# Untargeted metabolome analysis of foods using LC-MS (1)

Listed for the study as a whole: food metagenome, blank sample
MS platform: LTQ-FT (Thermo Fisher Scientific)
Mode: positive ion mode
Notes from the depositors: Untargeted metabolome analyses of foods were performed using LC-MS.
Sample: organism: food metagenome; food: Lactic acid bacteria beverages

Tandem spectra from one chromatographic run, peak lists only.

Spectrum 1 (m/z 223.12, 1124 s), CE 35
148.9206 | 7%,
158.9586 | 6%,
168.8815 | 5%,
177.0375 | 39%,
180.9706 | 5%,
187.0684 | 29%,
193.1125 | 6%,
195.0593 | 26%,
204.9341 | 100%,
207.1045 | 8%

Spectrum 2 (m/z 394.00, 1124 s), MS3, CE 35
201.9551 | 58%,
219.8578 | 4%,
241.8859 | 6%,
260.0078 | 6%,
285.9858 | 18%,
303.9792 | 79%,
329.8979 | 69%,
332.0067 | 18%,
348.0033 | 100%,
375.9361 | 6%

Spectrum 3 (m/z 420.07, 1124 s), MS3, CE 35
258.3098 | 68%,
293.0684 | 21%,
304.0602 | 48%,
314.0997 | 22%,
329.8665 | 32%,
332.1206 | 46%,
375.9157 | 36%,
391.7639 | 64%,
402.2239 | 67%,
406.3397 | 100%

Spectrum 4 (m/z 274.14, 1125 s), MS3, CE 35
226.1840 | 13%,
238.1273 | 79%,
256.1043 | 100%

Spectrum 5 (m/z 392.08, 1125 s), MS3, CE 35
200.0300 | 34%,
283.6455 | 11%,
302.0465 | 57%,
326.9910 | 5%,
327.9009 | 36%,
329.8793 | 8%,
345.9620 | 100%,
373.8060 | 22%

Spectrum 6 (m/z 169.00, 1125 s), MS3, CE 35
141.1592 | 100%

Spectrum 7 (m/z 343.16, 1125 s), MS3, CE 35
223.0830 | 25%,
264.9028 | 44%,
275.3064 | 33%,
280.1088 | 44%,
281.3369 | 22%,
282.9951 | 16%,
299.1584 | 26%,
325.2169 | 92%,
326.0338 | 16%,
332.5594 | 100%

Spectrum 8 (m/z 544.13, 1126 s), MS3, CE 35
208.6837 | 5%,
209.8473 | 4%,
254.0313 | 16%,
306.1431 | 6%,
332.2427 | 4%,
363.9050 | 13%,
382.0733 | 100%,
481.5501 | 4%,
483.4962 | 4%,
532.0461 | 11%

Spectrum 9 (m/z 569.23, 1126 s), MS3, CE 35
341.2894 | 100%,
371.2629 | 24%,
417.2954 | 24%,
455.3701 | 13%,
509.3348 | 13%,
515.3608 | 28%,
517.0012 | 17%,
519.6975 | 67%,
549.7585 | 31%,
551.2141 | 42%

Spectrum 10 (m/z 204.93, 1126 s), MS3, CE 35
131.0856 | 10%,
135.1186 | 9%,
147.3410 | 18%,
157.0524 | 9%,
159.1647 | 4%,
161.2795 | 21%,
163.2080 | 7%,
168.9361 | 38%,
177.0481 | 100%,
187.1600 | 29%

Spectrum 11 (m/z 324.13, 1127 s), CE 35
126.9950 | 40%,
212.1046 | 5%,
268.1360 | 100%,
270.7955 | 12%,
287.7422 | 23%,
289.2194 | 6%,
305.1099 | 4%,
315.3570 | 15%,
319.0821 | 5%

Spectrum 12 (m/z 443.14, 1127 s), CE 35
137.0072 | 16%,
298.8591 | 10%,
360.7922 | 11%,
370.8374 | 12%,
382.9088 | 53%,
389.0445 | 12%,
425.2352 | 31%,
430.0004 | 14%,
430.9401 | 100%,
434.2377 | 23%

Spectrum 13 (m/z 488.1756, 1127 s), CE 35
146.9812 | 3%,
165.0230 | 17%,
182.0844 | 100%,
470.2862 | 5%

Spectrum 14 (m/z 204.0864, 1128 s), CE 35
95.9372 | 13%,
113.8853 | 59%,
125.9497 | 42%,
126.8804 | 12%,
137.9544 | 27%,
143.9862 | 51%,
145.0288 | 20%,
155.9670 | 26%,
167.9072 | 100%,
185.9805 | 87%

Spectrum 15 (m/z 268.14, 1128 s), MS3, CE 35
212.1229 | 100%,
252.2925 | 6%

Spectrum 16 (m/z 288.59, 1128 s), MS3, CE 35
200.2130 | 100%

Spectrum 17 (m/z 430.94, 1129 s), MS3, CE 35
370.5745 | 10%,
376.4712 | 16%,
397.0451 | 11%,
402.8047 | 53%,
406.7633 | 16%,
408.6891 | 61%,
412.7948 | 22%,
415.1111 | 11%,
418.8190 | 100%,
424.8553 | 9%

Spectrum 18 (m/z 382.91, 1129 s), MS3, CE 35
265.8911 | 6%,
322.3308 | 6%,
328.6248 | 16%,
344.4362 | 8%,
355.3571 | 18%,
360.6096 | 15%,
365.1710 | 6%,
370.7484 | 100%,
371.8360 | 8%,
376.7198 | 19%

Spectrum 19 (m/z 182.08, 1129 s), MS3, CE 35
136.0252 | 19%,
164.9718 | 100%

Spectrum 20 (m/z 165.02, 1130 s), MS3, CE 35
119.0809 | 30%,
122.9352 | 29%,
146.9883 | 100%

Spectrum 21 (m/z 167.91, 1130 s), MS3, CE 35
97.9629 | 6%,
109.9187 | 100%,
121.9600 | 18%,
126.0199 | 43%,
126.9334 | 4%,
138.0010 | 16%,
150.0692 | 35%

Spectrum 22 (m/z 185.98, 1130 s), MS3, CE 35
59.8172 | 4%,
83.9653 | 6%,
95.8102 | 8%,
97.8928 | 5%,
110.0574 | 4%,
125.9736 | 100%,
142.1152 | 4%,
144.1205 | 10%,
155.9710 | 44%,
168.0209 | 99%

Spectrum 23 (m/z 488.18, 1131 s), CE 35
164.9935 | 16%,
182.0662 | 100%,
469.9597 | 3%

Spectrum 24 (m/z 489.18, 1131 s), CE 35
165.0631 | 14%,
166.0906 | 5%,
181.9855 | 100%,
183.0614 | 32%

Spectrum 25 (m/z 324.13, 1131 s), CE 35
126.9338 | 3%,
268.1472 | 100%,
288.3605 | 6%,
288.9714 | 4%,
306.0193 | 5%,
306.8261 | 7%

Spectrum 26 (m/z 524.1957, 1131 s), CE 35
162.8469 | 3%,
165.0053 | 14%,
181.9909 | 100%,
324.7682 | 9%,
344.1281 | 4%,
452.3566 | 6%,
506.3505 | 5%,
512.5015 | 3%

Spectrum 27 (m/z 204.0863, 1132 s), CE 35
96.0147 | 14%,
114.0215 | 62%,
126.0005 | 47%,
137.9127 | 22%,
143.9400 | 47%,
145.0088 | 14%,
149.9762 | 9%,
156.0347 | 25%,
167.8990 | 100%,
185.9755 | 62%

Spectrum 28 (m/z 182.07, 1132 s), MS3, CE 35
135.9767 | 18%,
164.9525 | 100%

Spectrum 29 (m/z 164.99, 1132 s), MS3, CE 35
119.0640 | 22%,
123.0224 | 9%,
146.9356 | 100%

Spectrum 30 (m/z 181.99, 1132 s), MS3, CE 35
135.9494 | 22%,
164.9531 | 100%
